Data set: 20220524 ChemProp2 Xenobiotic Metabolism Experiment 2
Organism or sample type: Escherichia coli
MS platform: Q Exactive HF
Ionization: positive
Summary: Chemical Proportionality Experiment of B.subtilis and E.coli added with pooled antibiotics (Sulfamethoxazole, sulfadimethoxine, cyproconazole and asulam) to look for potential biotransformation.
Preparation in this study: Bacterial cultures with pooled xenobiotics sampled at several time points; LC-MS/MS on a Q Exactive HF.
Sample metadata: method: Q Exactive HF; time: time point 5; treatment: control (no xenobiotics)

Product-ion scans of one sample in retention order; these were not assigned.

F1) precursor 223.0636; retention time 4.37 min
moderate [10 to 50%]: 63.9484 71.9407 123.0802 142.0546 | intense [over 50%]: 57.0706 91.0575 177.1276 207.0328 223.0635

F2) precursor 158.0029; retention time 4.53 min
faint [up to 10%]: 57.0705 72.0814 78.9975 95.0496 102.0916 113.0602 120.0239 130.0084 148.0179 | moderate [10 to 50%]: 97.0080 106.9923 | intense [over 50%]: 125.0026

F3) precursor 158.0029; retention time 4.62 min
faint [up to 10%]: 57.0704 72.0813 78.9975 102.0914 113.0600 116.0709 120.0235 148.0183 152.9977 158.0038 | moderate [10 to 50%]: 97.0079 106.9922 | intense [over 50%]: 125.0026

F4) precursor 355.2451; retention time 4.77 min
faint [up to 10%]: 82.8774 84.0808 112.1315 193.9904 243.1364 285.0086 | moderate [10 to 50%]: 91.0575 | intense [over 50%]: 355.2432

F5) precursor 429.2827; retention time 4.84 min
faint [up to 10%]: 161.1846 335.6568 | moderate [10 to 50%]: 219.7892 219.8151 387.2318 | intense [over 50%]: 429.2819

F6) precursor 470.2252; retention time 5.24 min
faint [up to 10%]: 62.9825 167.9936 196.0601 205.7732 329.3843 | moderate [10 to 50%]: 124.9375 167.9798 221.0074 470.2227 | intense [over 50%]: 409.1723

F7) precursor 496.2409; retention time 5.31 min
faint [up to 10%]: 57.0341 62.9823 69.0627 179.8120 184.0506 198.9750 | moderate [10 to 50%]: 117.0544 142.9481 185.9903 303.3384 435.1889 453.2013 | intense [over 50%]: 124.9376 167.9797 496.2406

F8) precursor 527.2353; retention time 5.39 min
faint [up to 10%]: 124.9379 224.8370 224.8577 255.2534 | moderate [10 to 50%]: 527.2353 | intense [over 50%]: 198.9742 435.1875

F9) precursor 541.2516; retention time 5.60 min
faint [up to 10%]: 72.9409 124.9376 303.3351 | moderate [10 to 50%]: 541.2518 | intense [over 50%]: 198.9741 449.2035

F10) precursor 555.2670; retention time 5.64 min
faint [up to 10%]: 54.0247 60.9850 124.9375 160.8839 198.9950 216.9841 218.9405 303.3391 498.1712 | moderate [10 to 50%]: 218.9684 463.2177 555.2643 | intense [over 50%]: 198.9741

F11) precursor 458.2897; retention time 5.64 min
faint [up to 10%]: 322.2668 | moderate [10 to 50%]: 57.0705 133.0648 | intense [over 50%]: 74.0969

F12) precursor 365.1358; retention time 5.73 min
faint [up to 10%]: 54.8940 127.8987 139.0645 243.0989 253.8960 287.7472 303.3151 | moderate [10 to 50%]: 74.0970 220.7821 | intense [over 50%]: 365.1357

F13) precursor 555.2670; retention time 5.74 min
faint [up to 10%]: 124.9378 217.9279 234.7949 303.3186 | moderate [10 to 50%]: 217.9015 555.2645 | intense [over 50%]: 198.9740 463.2184

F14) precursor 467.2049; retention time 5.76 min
faint [up to 10%]: 51.9104 61.0258 69.0701 74.0969 78.0846 303.3397 | moderate [10 to 50%]: 62.9824 242.9539 311.0899 326.2791 | intense [over 50%]: 198.9646 355.0792 467.2043

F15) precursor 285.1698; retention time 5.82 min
faint [up to 10%]: 80.9484 90.9766 101.1165 121.1021 137.0084 149.0185 153.0030 156.9990 173.0370 194.0310 219.0882 221.1026 | moderate [10 to 50%]: 155.0189 237.0970 | intense [over 50%]: 171.0137

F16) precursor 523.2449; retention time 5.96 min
faint [up to 10%]: 57.0705 58.0854 95.0855 138.9703 203.9162 303.3174 375.6886 | intense [over 50%]: 523.2504

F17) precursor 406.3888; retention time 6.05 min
faint [up to 10%]: 118.8779 156.0089 217.8969 | moderate [10 to 50%]: 57.0705 217.9224 | intense [over 50%]: 74.0970

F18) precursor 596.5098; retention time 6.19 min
faint [up to 10%]: 80.9481 303.3212 | moderate [10 to 50%]: 57.0706 218.1658 218.1928 | intense [over 50%]: 74.0970

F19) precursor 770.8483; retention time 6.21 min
faint [up to 10%]: 97.0846 162.9887 234.0012 341.3071 721.8809 | moderate [10 to 50%]: 303.3166 362.9248 | intense [over 50%]: 90.9769 158.9640 226.9514

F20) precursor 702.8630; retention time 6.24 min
faint [up to 10%]: 56.0823 58.0720 159.7982 176.8096 177.1097 186.1376 218.9783 256.7220 303.3239 362.9256 591.9148 | moderate [10 to 50%]: 219.0056 | intense [over 50%]: 90.9770 158.9639 226.9513

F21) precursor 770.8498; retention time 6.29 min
faint [up to 10%]: 116.0289 162.8396 246.2845 609.0818 | moderate [10 to 50%]: 218.2597 362.9251 | intense [over 50%]: 90.9771 158.9642 226.9517

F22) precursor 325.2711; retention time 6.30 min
faint [up to 10%]: 61.7124 292.1143 303.3371 | moderate [10 to 50%]: 218.3832 218.4096 | intense [over 50%]: 325.2714

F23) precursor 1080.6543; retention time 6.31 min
faint [up to 10%]: 90.9770 172.0340 176.0654 216.9223 224.8959 262.1494 285.1790 304.1267 346.0599 375.2383 431.2629 453.2457 476.2848 711.4008 716.4954 720.4615 729.4196 764.4761 1044.6293 | moderate [10 to 50%]: 286.1125 289.1511 365.2517 369.1412 498.2666 698.4854 738.4749 1062.6416 | intense [over 50%]: 1080.6510

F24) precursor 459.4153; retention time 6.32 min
faint [up to 10%]: 53.0553 55.9878 57.0705 70.9930 147.8072 154.9788 198.2171 341.3148 | moderate [10 to 50%]: 129.9872 224.8976 | intense [over 50%]: 74.0970

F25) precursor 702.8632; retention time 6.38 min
faint [up to 10%]: 294.9405 362.9243 404.1862 | intense [over 50%]: 90.9771 158.9641 226.9513

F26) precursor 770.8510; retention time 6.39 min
faint [up to 10%]: 100.9172 179.0749 200.7738 303.3237 336.2586 338.2708 349.3616 364.7430 526.6309 671.0191 | moderate [10 to 50%]: 362.9250 | intense [over 50%]: 90.9771 158.9641 226.9512

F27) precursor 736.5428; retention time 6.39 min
faint [up to 10%]: 84.9586 130.9907 134.9500 439.1946 492.8721 495.2647 551.3295 591.4978 | moderate [10 to 50%]: 57.0706 224.8826 | intense [over 50%]: 74.0970

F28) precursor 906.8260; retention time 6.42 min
faint [up to 10%]: 186.2302 294.9371 430.9131 720.6923 | moderate [10 to 50%]: 90.9770 303.3169 362.9264 | intense [over 50%]: 158.9638 226.9513

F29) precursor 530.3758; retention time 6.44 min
faint [up to 10%]: 69.9258 90.9765 110.8613 158.9636 289.0983 310.3631 319.8091 320.3404 457.2853 | moderate [10 to 50%]: 57.0704 345.1617 401.2237 | intense [over 50%]: 74.0970

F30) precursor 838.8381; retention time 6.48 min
faint [up to 10%]: 124.9845 303.3127 303.3427 | moderate [10 to 50%]: 90.9770 158.9636 362.9241 | intense [over 50%]: 226.9511
